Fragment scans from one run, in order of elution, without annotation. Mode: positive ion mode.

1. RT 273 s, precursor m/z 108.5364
87.0041 : 100, 93.0182 : 44, 96.0102 : 69, 98.9995 : 25

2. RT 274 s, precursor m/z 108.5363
87.1806 : 14, 95.1224 : 6, 96.0102 : 20, 96.0839 : 4, 98.5132 : 100, 99.6318 : 13

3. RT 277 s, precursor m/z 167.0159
79.0749 : 5, 84.9600 : 100, 89.0575 : 10, 109.0305 : 7, 120.9808 : 5, 125.9887 : 8, 143.9930 : 16, 144.9577 : 8, 145.0016 : 7, 149.0060 : 12, 161.9595 : 8, 162.0107 : 9

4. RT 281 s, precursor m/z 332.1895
109.0989 : 3, 128.9849 : 2, 132.0122 : 5, 149.0608 : 15, 151.0575 : 5, 154.1239 : 5, 167.0917 : 3, 169.0744 : 5, 174.0809 : 2, 228.1931 : 3, 241.0828 : 2, 248.0062 : 6, 257.0052 : 4, 258.1159 : 3, 259.1410 : 4, 260.1266 : 3, 286.1341 : 3, 286.1751 : 2, 312.9728 : 2, 315.1596 : 7, 323.1048 : 2, 332.1891 : 100

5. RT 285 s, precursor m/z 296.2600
81.0697 : 7, 123.0801 : 8, 131.1234 : 5, 133.0312 : 7, 154.1286 : 6, 172.1335 : 13, 177.1630 : 5, 193.1567 : 5, 209.1029 : 5, 215.0161 : 5, 216.8799 : 6, 232.9961 : 5, 239.0314 : 4, 239.2429 : 4, 244.9319 : 7, 257.2034 : 4, 261.2164 : 6, 268.0195 : 9, 274.0543 : 5, 279.2123 : 4, 279.2522 : 4, 296.2570 : 100

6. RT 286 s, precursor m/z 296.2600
81.0724 : 12, 123.0759 : 7, 136.0061 : 10, 139.0724 : 11, 149.1303 : 9, 154.1205 : 9, 164.9487 : 10, 167.0241 : 16, 172.1300 : 13, 199.1112 : 8, 215.0206 : 7, 231.0234 : 9, 250.9152 : 10, 258.9831 : 14, 263.1598 : 9, 272.1585 : 9, 278.2464 : 5, 290.9599 : 14, 296.2628 : 100

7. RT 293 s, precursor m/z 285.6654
78.0374 : 20, 97.0974 : 13, 145.1019 : 13, 168.0620 : 14, 169.0635 : 16, 172.0824 : 16, 183.1120 : 19, 207.0642 : 14, 210.1194 : 16, 215.1209 : 25, 224.1248 : 74, 227.1361 : 14, 229.9553 : 17, 233.1315 : 100, 237.0559 : 16, 242.1352 : 35, 254.3061 : 13, 263.1538 : 54, 264.1495 : 15, 266.2152 : 24, 272.1539 : 74, 274.1578 : 56

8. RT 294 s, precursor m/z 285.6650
107.0847 : 19, 119.0887 : 28, 153.0789 : 17, 175.0287 : 22, 176.0742 : 30, 181.1061 : 24, 184.1069 : 18, 186.0941 : 22, 187.0921 : 35, 191.7965 : 19, 194.1184 : 28, 215.1248 : 76, 215.2681 : 19, 224.1234 : 63, 233.1278 : 84, 234.1358 : 20, 242.1357 : 34, 243.1377 : 19, 260.1385 : 35, 263.1504 : 100, 272.1570 : 89, 274.1618 : 46

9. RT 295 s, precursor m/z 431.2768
149.0141 : 6, 189.0201 : 6, 191.1081 : 11, 209.1158 : 27, 209.1410 : 6, 210.1273 : 6, 237.1126 : 57, 267.1082 : 8, 293.1775 : 18, 294.1807 : 9, 295.2374 : 6, 298.0905 : 6, 316.1172 : 7, 320.7757 : 7, 346.9621 : 6, 354.1604 : 10, 364.1879 : 8, 367.0987 : 6, 373.1260 : 6, 411.2355 : 33, 429.2512 : 24, 431.2806 : 100

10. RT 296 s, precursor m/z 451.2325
121.0010 : 7, 148.9031 : 6, 173.0865 : 6, 183.0587 : 5, 204.0041 : 11, 258.9695 : 5, 283.2449 : 5, 305.0435 : 5, 306.9469 : 6, 333.0281 : 6, 341.2353 : 5, 359.2536 : 6, 364.9530 : 6, 366.9582 : 5, 372.1498 : 6, 374.1469 : 5, 386.2327 : 5, 395.1597 : 12, 396.1833 : 6, 438.2855 : 6, 445.4040 : 8, 451.2290 : 100

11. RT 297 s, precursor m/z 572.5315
130.9999 : 18, 149.0126 : 9, 245.1418 : 9, 319.1010 : 9, 331.2141 : 11, 340.8842 : 8, 353.8291 : 15, 389.9734 : 12, 395.0092 : 14, 415.0226 : 10, 417.4450 : 15, 419.0954 : 9, 435.0323 : 10, 442.4990 : 11, 467.8856 : 8, 486.0064 : 9, 506.9778 : 12, 513.9794 : 9, 526.5086 : 100, 526.9931 : 10, 527.5069 : 9, 549.0020 : 9

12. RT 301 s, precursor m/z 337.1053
149.0111 : 12, 151.1122 : 10, 155.0769 : 8, 170.9276 : 9, 183.0477 : 9, 203.9862 : 9, 231.9849 : 13, 238.9996 : 10, 243.0206 : 9, 244.9039 : 7, 246.9251 : 9, 256.9739 : 12, 259.1691 : 9, 264.9956 : 10, 276.8334 : 9, 277.0344 : 9, 283.9935 : 14, 294.0245 : 10, 303.0617 : 9, 330.9743 : 7, 335.1981 : 9, 337.1028 : 100

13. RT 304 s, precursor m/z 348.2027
99.0800 : 12, 107.0697 : 14, 113.0590 : 100, 113.0954 : 10, 123.1194 : 9, 172.0791 : 7, 176.9669 : 9, 180.1921 : 11, 191.0638 : 8, 238.0699 : 10, 244.9992 : 10, 269.9802 : 9, 274.8929 : 16, 279.1516 : 7, 298.9767 : 16, 302.9358 : 10, 309.1717 : 10, 312.9885 : 12, 319.1556 : 10, 331.1697 : 10, 332.1864 : 8, 333.9677 : 13

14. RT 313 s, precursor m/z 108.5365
87.0056 : 5, 96.0108 : 18, 97.5132 : 22, 98.5128 : 100

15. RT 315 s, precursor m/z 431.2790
85.1035 : 5, 283.1602 : 3, 288.1142 : 3, 309.0153 : 3, 309.8715 : 3, 316.8846 : 4, 330.8903 : 4, 340.2400 : 4, 347.1321 : 4, 355.2092 : 2, 357.1451 : 3, 364.3167 : 3, 364.9176 : 3, 373.1211 : 3, 410.1700 : 2, 410.2500 : 3, 411.1581 : 3, 411.2157 : 4, 418.1302 : 3, 422.2669 : 2, 429.1868 : 4, 431.2787 : 100

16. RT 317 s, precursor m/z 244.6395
121.1061 : 5, 150.0570 : 5, 164.0532 : 5, 170.0798 : 8, 175.0943 : 5, 176.0822 : 5, 177.0876 : 9, 178.0755 : 5, 179.0844 : 11, 187.0664 : 5, 187.1570 : 6, 197.1003 : 10, 203.0843 : 5, 215.1222 : 32, 221.0888 : 5, 224.1267 : 47, 224.2761 : 5, 226.1229 : 9, 233.1302 : 65, 234.1352 : 8, 242.1362 : 100, 243.0831 : 6

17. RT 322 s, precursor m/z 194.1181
80.9512 : 13, 84.9591 : 8, 135.0018 : 5, 141.0253 : 6, 148.0106 : 11, 149.0108 : 16, 151.0370 : 7, 151.9330 : 9, 152.9400 : 16, 164.9707 : 8, 167.0281 : 9, 172.0498 : 18, 184.0112 : 10, 185.0247 : 22, 188.9969 : 9, 194.1164 : 100

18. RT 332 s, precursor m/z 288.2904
100.0746 : 9, 106.0842 : 6, 115.0407 : 10, 116.0419 : 6, 129.0046 : 5, 176.9986 : 5, 177.1347 : 5, 184.9892 : 8, 192.9462 : 5, 197.0794 : 5, 208.1708 : 9, 220.9551 : 8, 221.1001 : 7, 252.9695 : 8, 257.0104 : 5, 264.9879 : 5, 266.9945 : 5, 268.2735 : 6, 269.2689 : 11, 285.9217 : 5, 286.2795 : 5, 288.2882 : 100

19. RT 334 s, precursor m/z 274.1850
81.0715 : 5, 85.1003 : 10, 119.0834 : 7, 128.0793 : 10, 170.1921 : 35, 177.1688 : 6, 192.9453 : 10, 210.9226 : 7, 225.1131 : 10, 228.1765 : 11, 228.9827 : 13, 229.9959 : 5, 235.0424 : 16, 241.0305 : 12, 246.9975 : 16, 256.9646 : 7, 274.1833 : 100

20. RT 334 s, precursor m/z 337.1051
80.9485 : 8, 100.1046 : 8, 139.9886 : 7, 169.0177 : 6, 193.0391 : 6, 195.0244 : 6, 201.8506 : 12, 205.0002 : 5, 217.1422 : 8, 240.0060 : 9, 243.0099 : 9, 248.9857 : 8, 271.2052 : 6, 276.8807 : 5, 288.9604 : 10, 302.9742 : 8, 308.8890 : 8, 312.9003 : 5, 313.0523 : 9, 331.2141 : 6, 335.2300 : 13, 337.1064 : 100

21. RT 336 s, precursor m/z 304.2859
85.1016 : 52, 86.0614 : 74, 102.0563 : 62, 122.0797 : 100, 137.1429 : 55, 143.0852 : 59, 177.9647 : 43, 205.9984 : 64, 208.9573 : 69, 216.8812 : 62, 238.9814 : 86, 242.9135 : 52, 254.9645 : 55, 260.9817 : 71, 271.0031 : 55, 273.0910 : 57, 275.1752 : 52, 276.9532 : 71, 282.0123 : 57, 286.1708 : 45, 298.9953 : 50, 301.0457 : 55

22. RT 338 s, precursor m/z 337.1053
87.0482 : 12, 119.0290 : 16, 140.0648 : 9, 149.0101 : 17, 151.0093 : 10, 154.9059 : 11, 160.9610 : 8, 180.9593 : 9, 188.9341 : 9, 191.1537 : 9, 196.9220 : 13, 207.0227 : 9, 211.1064 : 11, 219.1549 : 12, 224.1341 : 18, 259.1756 : 14, 263.0050 : 9, 275.9899 : 10, 287.1216 : 10, 290.0276 : 15, 303.0813 : 8, 337.1054 : 100

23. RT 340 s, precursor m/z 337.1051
119.0851 : 8, 121.0324 : 7, 135.0011 : 7, 179.0033 : 12, 191.9445 : 7, 235.0859 : 10, 237.1190 : 8, 239.0984 : 11, 245.9649 : 9, 252.1276 : 8, 256.0066 : 9, 262.9079 : 8, 265.0006 : 8, 279.2361 : 7, 299.9773 : 7, 304.0995 : 7, 312.8570 : 12, 328.9713 : 13, 331.2194 : 9, 335.2198 : 28, 335.2512 : 8, 337.1070 : 100

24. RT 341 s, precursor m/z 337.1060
133.0861 : 10, 149.0165 : 14, 162.0491 : 10, 170.9589 : 7, 172.1128 : 8, 183.9766 : 10, 207.0987 : 7, 221.0016 : 7, 224.9294 : 7, 242.0224 : 9, 257.0046 : 9, 277.0260 : 8, 289.0449 : 9, 293.0819 : 7, 294.9637 : 8, 301.6793 : 8, 302.9678 : 11, 306.0083 : 10, 309.0244 : 8, 313.0485 : 10, 335.2212 : 27, 337.1027 : 100

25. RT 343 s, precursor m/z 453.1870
123.1173 : 10, 133.0660 : 6, 165.0951 : 8, 175.1465 : 11, 206.9618 : 7, 243.9640 : 7, 251.8165 : 7, 258.1149 : 6, 270.9665 : 6, 284.9945 : 6, 329.2970 : 11, 340.9752 : 9, 357.0333 : 6, 386.4738 : 8, 388.0035 : 10, 393.9182 : 8, 399.2533 : 8, 400.9484 : 8, 415.2775 : 7, 448.8740 : 6, 450.2291 : 9, 453.1897 : 100

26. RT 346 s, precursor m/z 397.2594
99.9824 : 5, 101.0595 : 7, 109.0538 : 5, 147.0804 : 6, 149.0604 : 36, 163.1138 : 35, 192.9868 : 5, 203.1370 : 5, 219.1751 : 36, 220.1621 : 6, 258.1124 : 5, 267.1224 : 100, 268.1296 : 15, 285.1364 : 99, 286.1383 : 10, 314.0400 : 6, 319.7204 : 6, 323.1864 : 26, 324.1924 : 6, 341.1968 : 12, 342.1932 : 11, 354.1195 : 6

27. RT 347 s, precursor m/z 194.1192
135.0092 : 9, 135.0433 : 8, 148.9721 : 9, 148.9967 : 7, 149.9430 : 8, 165.1098 : 10, 166.0149 : 10, 167.0159 : 9, 175.0911 : 14, 176.9943 : 13, 185.0293 : 11, 194.1190 : 100

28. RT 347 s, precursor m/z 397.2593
107.0456 : 9, 149.0605 : 42, 160.8067 : 7, 163.1105 : 42, 177.9992 : 10, 203.1413 : 8, 219.1753 : 36, 220.1778 : 12, 267.1249 : 91, 268.1206 : 16, 277.9745 : 7, 285.1041 : 7, 285.1356 : 100, 286.1046 : 6, 286.1389 : 14, 323.1890 : 34, 324.1862 : 7, 331.0487 : 6, 337.1010 : 11, 339.2256 : 9, 341.1968 : 23, 355.9074 : 7

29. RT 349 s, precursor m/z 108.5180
87.0048 : 100, 94.9997 : 45, 96.0109 : 49, 100.1111 : 20

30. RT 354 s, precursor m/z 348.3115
99.9878 : 4, 103.0506 : 5, 166.1080 : 8, 170.9903 : 7, 195.0054 : 4, 206.9935 : 5, 221.0157 : 5, 252.9788 : 5, 256.2586 : 10, 282.0941 : 7, 291.9617 : 5, 296.0996 : 7, 296.9929 : 6, 300.2967 : 9, 302.1744 : 7, 303.1571 : 6, 308.2495 : 6, 310.0773 : 5, 318.0367 : 5, 327.0134 : 4, 345.8947 : 4, 348.3146 : 100

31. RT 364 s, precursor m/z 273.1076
91.0583 : 13, 119.0847 : 75, 120.0271 : 16, 127.0284 : 13, 129.0308 : 14, 135.0759 : 30, 139.0329 : 70, 148.0366 : 31, 151.0472 : 13, 167.0220 : 18, 169.0555 : 19, 187.0262 : 15, 188.0087 : 14, 206.0652 : 100, 225.0214 : 16, 227.0491 : 16, 236.0885 : 31, 245.0996 : 42, 254.1050 : 21, 255.0957 : 16, 263.0494 : 17, 273.1039 : 92

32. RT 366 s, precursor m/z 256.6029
132.0347 : 11, 133.0632 : 11, 134.9772 : 12, 135.0822 : 100, 167.0203 : 15, 169.0529 : 22, 171.0444 : 14, 173.0112 : 13, 178.0560 : 31, 188.9835 : 10, 199.0662 : 13, 202.1457 : 10, 209.0294 : 14, 214.0770 : 11, 223.0452 : 9, 225.0197 : 25, 225.0854 : 10, 236.0476 : 13, 236.0900 : 24, 245.0855 : 31, 251.0388 : 9, 254.1012 : 42

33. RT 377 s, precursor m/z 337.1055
89.0628 : 10, 103.0749 : 10, 127.1461 : 10, 131.0827 : 12, 133.0920 : 20, 141.1290 : 8, 156.0856 : 10, 167.0126 : 9, 184.9916 : 11, 189.1607 : 10, 229.9865 : 15, 244.9883 : 10, 260.0260 : 11, 288.9901 : 11, 294.9046 : 10, 299.9445 : 9, 313.1017 : 8, 326.1291 : 8, 331.7722 : 8, 335.1952 : 17, 335.2222 : 38, 337.1049 : 100

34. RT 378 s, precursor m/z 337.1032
115.9575 : 9, 149.0151 : 9, 182.9443 : 7, 184.9880 : 11, 223.0573 : 16, 225.9894 : 10, 245.0679 : 9, 263.8006 : 4, 265.1488 : 10, 266.0443 : 13, 275.0135 : 8, 294.9832 : 10, 309.0656 : 12, 309.1705 : 11, 318.3283 : 9, 325.0210 : 9, 334.9807 : 6, 335.2208 : 21, 337.1054 : 100

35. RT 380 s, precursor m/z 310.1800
80.9490 : 6, 185.0477 : 7, 198.9713 : 11, 215.9807 : 12, 218.9002 : 7, 225.1564 : 5, 233.1788 : 7, 235.0267 : 5, 237.0131 : 7, 245.1011 : 6, 254.9920 : 12, 263.0405 : 8, 268.9072 : 4, 272.9238 : 5, 276.9926 : 9, 278.9421 : 4, 279.2244 : 5, 294.8012 : 12, 307.0581 : 4, 310.1776 : 100

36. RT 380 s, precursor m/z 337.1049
83.0169 : 10, 103.0766 : 10, 158.0322 : 12, 189.1227 : 9, 195.1154 : 9, 196.9619 : 12, 225.1297 : 10, 227.9538 : 11, 229.0463 : 8, 235.1630 : 10, 246.8313 : 16, 262.9659 : 10, 279.0742 : 11, 296.8446 : 11, 298.9222 : 18, 312.0137 : 15, 318.0204 : 9, 318.9197 : 11, 320.2796 : 9, 324.9539 : 12, 335.2104 : 24, 337.1027 : 100

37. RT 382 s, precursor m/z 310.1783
135.0049 : 5, 168.9079 : 4, 173.1359 : 10, 193.1259 : 14, 204.1366 : 8, 213.0496 : 12, 228.9216 : 11, 234.9832 : 8, 238.1059 : 12, 266.0990 : 10, 267.0660 : 11, 269.0062 : 12, 295.0519 : 8, 302.8763 : 8, 310.1807 : 100

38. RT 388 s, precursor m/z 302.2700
85.1013 : 32, 86.1040 : 12, 88.0749 : 99, 95.0826 : 10, 106.0630 : 12, 106.0850 : 60, 126.0179 : 9, 138.9692 : 19, 152.9405 : 12, 198.2070 : 18, 213.1653 : 13, 215.0567 : 11, 241.2156 : 78, 247.0868 : 11, 248.0063 : 10, 262.9796 : 11, 264.2698 : 12, 284.0444 : 15, 288.9569 : 12, 296.9557 : 11, 300.2840 : 9, 302.2671 : 100

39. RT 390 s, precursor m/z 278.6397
93.0705 : 46, 99.9877 : 42, 104.1056 : 100, 136.9270 : 37, 141.9986 : 51, 157.9947 : 58, 172.9454 : 53, 184.0722 : 69, 185.0763 : 39, 191.0262 : 54, 198.9638 : 41, 201.0494 : 47, 210.9723 : 42, 213.8518 : 59, 216.9819 : 59, 223.0380 : 39, 240.1029 : 71, 248.9629 : 47, 253.9724 : 44, 256.9225 : 51, 266.0177 : 46, 277.0956 : 46

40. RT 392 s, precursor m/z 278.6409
104.1047 : 55, 117.0701 : 45, 119.0779 : 62, 125.0017 : 40, 135.0799 : 57, 135.1172 : 45, 136.9201 : 43, 149.0294 : 49, 180.9508 : 47, 184.0711 : 51, 192.9773 : 57, 199.0214 : 42, 212.9548 : 42, 221.0860 : 45, 224.0938 : 45, 228.9250 : 34, 228.9689 : 42, 228.9974 : 49, 240.0981 : 32, 260.9583 : 57, 273.9824 : 58, 276.9053 : 100

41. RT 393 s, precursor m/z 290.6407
89.0618 : 100, 104.1095 : 92, 107.0634 : 55, 112.9909 : 47, 130.1005 : 75, 135.0793 : 47, 154.9517 : 57, 184.0725 : 65, 190.9570 : 61, 191.1117 : 49, 192.0524 : 53, 198.9610 : 71, 206.9267 : 61, 212.0205 : 55, 231.1029 : 55, 231.9334 : 63, 240.0993 : 55, 246.9858 : 61, 249.1378 : 51, 260.9483 : 57, 282.1342 : 51, 283.9285 : 80

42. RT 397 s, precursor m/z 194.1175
84.9620 : 8, 107.0466 : 11, 112.0290 : 12, 130.9989 : 8, 135.0462 : 31, 150.0600 : 13, 153.0034 : 8, 172.0428 : 7, 176.0345 : 5, 176.9787 : 10, 194.1160 : 100

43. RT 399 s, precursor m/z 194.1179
130.0038 : 12, 131.0024 : 17, 135.0461 : 29, 136.0473 : 14, 152.1220 : 16, 157.0079 : 18, 170.0206 : 17, 174.0694 : 7, 175.9916 : 7, 188.9919 : 10, 191.9941 : 10, 194.1158 : 100

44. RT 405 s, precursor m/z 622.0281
125.0787 : 3, 160.0515 : 5, 189.1530 : 5, 229.9320 : 3, 232.9666 : 3, 243.9382 : 4, 245.9410 : 11, 248.9095 : 4, 269.9439 : 5, 331.9488 : 5, 419.4455 : 4, 440.2227 : 3, 455.9876 : 4, 477.9964 : 6, 494.8606 : 4, 525.9166 : 4, 540.0056 : 10, 580.2440 : 3, 603.2879 : 4, 619.2836 : 12, 620.2614 : 5, 622.0275 : 100

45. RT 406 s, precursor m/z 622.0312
80.0591 : 3, 91.0518 : 2, 198.0219 : 3, 205.1836 : 2, 245.9337 : 4, 267.9299 : 2, 287.2385 : 6, 311.9528 : 4, 361.2746 : 10, 369.0257 : 2, 393.9758 : 5, 412.9661 : 3, 415.9769 : 3, 441.2447 : 3, 448.3150 : 2, 551.9582 : 4, 558.0182 : 6, 594.4108 : 4, 603.3041 : 4, 619.2748 : 7, 620.2907 : 8, 622.0316 : 100

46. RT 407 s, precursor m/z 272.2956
115.9703 : 3, 154.9398 : 4, 157.1057 : 2, 172.9559 : 4, 181.0447 : 5, 187.0275 : 3, 190.9630 : 2, 199.0401 : 3, 204.0007 : 3, 215.0521 : 3, 228.9820 : 3, 240.0888 : 3, 246.8450 : 3, 254.2802 : 8, 272.2970 : 100

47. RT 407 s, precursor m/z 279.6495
104.1089 : 9, 118.9233 : 16, 121.1011 : 14, 124.9990 : 25, 129.0336 : 11, 136.9341 : 18, 154.9350 : 22, 167.0491 : 14, 172.9509 : 20, 184.0766 : 54, 190.9640 : 10, 198.9749 : 12, 209.0340 : 10, 216.9836 : 11, 218.9686 : 13, 221.0811 : 9, 228.9783 : 22, 240.0696 : 13, 240.1014 : 100, 252.9324 : 10, 253.0500 : 10, 269.9809 : 11

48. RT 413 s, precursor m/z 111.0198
87.0055 : 43, 88.0055 : 58, 88.0228 : 40, 89.0016 : 17, 95.1176 : 19, 96.0097 : 83, 97.0092 : 27, 97.0276 : 18, 97.0455 : 20, 97.1076 : 14, 99.0123 : 43, 106.0159 : 100, 107.0100 : 32

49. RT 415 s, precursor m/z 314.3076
86.0588 : 4, 221.1230 : 3, 296.2954 : 100, 297.2993 : 13, 298.3069 : 5, 314.3082 : 70

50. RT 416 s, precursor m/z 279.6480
86.0947 : 21, 104.1059 : 42, 118.9228 : 32, 124.9982 : 14, 130.0318 : 9, 131.0015 : 23, 136.9308 : 22, 139.0309 : 19, 149.0125 : 22, 162.9460 : 21, 167.0441 : 14, 172.9501 : 18, 180.9611 : 16, 181.0269 : 15, 184.0728 : 100, 198.9746 : 27, 210.9658 : 18, 216.9808 : 29, 228.9768 : 22, 240.1015 : 14, 258.0437 : 11, 269.1034 : 9

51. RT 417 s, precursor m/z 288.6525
86.0963 : 18, 104.1049 : 44, 118.9099 : 15, 125.0009 : 17, 174.0284 : 15, 177.0214 : 14, 184.0745 : 100, 214.9424 : 35, 228.9799 : 20, 240.0978 : 72, 241.0914 : 14, 244.0140 : 16, 256.0036 : 45, 257.0064 : 21, 267.0682 : 14, 268.1109 : 22, 274.0142 : 29, 277.1240 : 14, 278.1364 : 20, 279.1288 : 18, 280.1473 : 14, 287.1382 : 41

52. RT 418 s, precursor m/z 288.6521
93.0706 : 12, 104.1054 : 24, 124.9968 : 19, 162.9440 : 20, 167.0091 : 13, 180.9602 : 13, 181.0179 : 10, 184.0746 : 50, 185.1372 : 10, 195.0538 : 10, 196.9371 : 12, 198.9735 : 13, 214.9343 : 15, 226.9928 : 12, 238.0018 : 14, 240.1005 : 100, 241.0753 : 14, 253.0839 : 13, 256.0031 : 22, 257.0172 : 10, 269.0111 : 14, 287.1404 : 31

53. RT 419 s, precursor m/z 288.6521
104.1080 : 37, 124.9987 : 36, 131.0011 : 28, 135.1153 : 23, 136.9312 : 55, 145.1030 : 24, 151.1467 : 26, 180.9557 : 23, 181.1021 : 29, 184.0708 : 59, 206.0501 : 29, 210.9700 : 100, 239.0100 : 26, 240.0986 : 31, 246.9908 : 31, 251.1230 : 46, 255.1308 : 26, 256.0082 : 34, 266.0322 : 35, 267.1179 : 41, 273.0877 : 30, 287.1421 : 29

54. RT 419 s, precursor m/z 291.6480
104.1058 : 98, 112.9927 : 26, 124.9996 : 18, 136.9311 : 32, 139.0311 : 20, 148.0323 : 20, 154.9229 : 34, 154.9447 : 30, 162.9392 : 20, 172.9524 : 16, 174.9861 : 18, 184.0741 : 100, 198.9691 : 25, 216.9829 : 25, 217.0861 : 18, 225.0621 : 17, 228.9794 : 24, 240.1027 : 48, 270.9863 : 19, 273.2455 : 17, 277.1711 : 23, 289.1186 : 24

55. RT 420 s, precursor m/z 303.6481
97.1004 : 63, 104.1089 : 53, 111.1197 : 79, 124.9959 : 55, 156.9798 : 74, 166.9816 : 71, 174.1394 : 95, 195.0212 : 71, 195.1164 : 95, 204.9236 : 76, 208.0057 : 68, 221.0722 : 61, 241.9739 : 63, 246.9981 : 68, 254.9945 : 95, 258.0440 : 100, 259.1227 : 71, 265.0136 : 79, 273.0009 : 47, 279.0034 : 82, 280.1470 : 55, 289.1561 : 87

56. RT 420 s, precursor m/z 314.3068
95.0874 : 7, 109.1000 : 8, 112.9880 : 10, 121.1032 : 7, 135.1162 : 8, 149.0594 : 22, 154.9056 : 8, 233.0786 : 10, 241.0748 : 8, 254.2803 : 8, 262.0374 : 9, 265.9766 : 10, 271.1185 : 7, 277.0352 : 7, 280.2318 : 10, 287.9640 : 12, 294.9684 : 15, 296.2658 : 26, 296.2995 : 62, 297.2998 : 15, 298.2990 : 7, 314.3028 : 100

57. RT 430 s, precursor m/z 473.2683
133.1037 : 5, 136.9324 : 14, 195.0018 : 5, 228.9826 : 12, 252.9214 : 10, 308.9451 : 9, 313.2743 : 31, 319.2298 : 5, 326.9578 : 7, 364.9425 : 7, 389.7440 : 5, 411.1661 : 6, 415.2125 : 19, 416.2260 : 6, 433.2331 : 100, 434.2384 : 24, 442.7382 : 14, 449.1989 : 15, 450.1995 : 13, 452.2516 : 10, 467.2098 : 18, 473.2623 : 44

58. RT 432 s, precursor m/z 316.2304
87.0251 : 7, 92.8579 : 10, 124.9988 : 9, 125.8794 : 8, 149.0572 : 18, 149.8311 : 6, 160.8870 : 8, 199.9714 : 7, 212.2390 : 25, 213.2380 : 13, 239.0506 : 8, 241.1130 : 7, 261.0067 : 7, 270.2303 : 25, 277.1534 : 26, 279.2293 : 8, 296.0327 : 7, 296.3065 : 10, 301.2016 : 9, 314.2738 : 7, 314.6779 : 10, 316.2333 : 100

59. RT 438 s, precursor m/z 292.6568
83.0820 : 24, 118.0003 : 26, 139.0311 : 26, 143.0628 : 21, 149.0162 : 31, 175.1192 : 34, 184.0749 : 92, 210.9703 : 36, 216.9797 : 100, 226.0147 : 39, 228.9810 : 23, 231.1740 : 26, 240.0873 : 36, 245.9429 : 31, 246.0959 : 29, 256.0126 : 24, 258.0455 : 32, 261.1118 : 29, 263.0997 : 22, 265.0450 : 24, 272.1224 : 35, 277.1258 : 33

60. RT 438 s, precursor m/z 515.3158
81.0715 : 7, 86.0969 : 7, 104.1063 : 40, 105.1085 : 12, 124.9902 : 7, 150.0198 : 7, 157.0257 : 6, 160.1211 : 7, 167.0229 : 7, 198.9646 : 7, 242.2885 : 9, 245.9547 : 7, 254.7536 : 8, 313.2765 : 29, 333.2984 : 7, 366.7950 : 7, 415.2186 : 7, 424.7361 : 7, 459.2490 : 100, 460.2508 : 16, 478.3257 : 12, 515.3088 : 58

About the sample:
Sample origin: Mus musculus
MS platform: maXis
Preparation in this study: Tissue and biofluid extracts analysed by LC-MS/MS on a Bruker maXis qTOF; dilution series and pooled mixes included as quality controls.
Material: small intestine
Treatment: saline, Streptococcus
Title: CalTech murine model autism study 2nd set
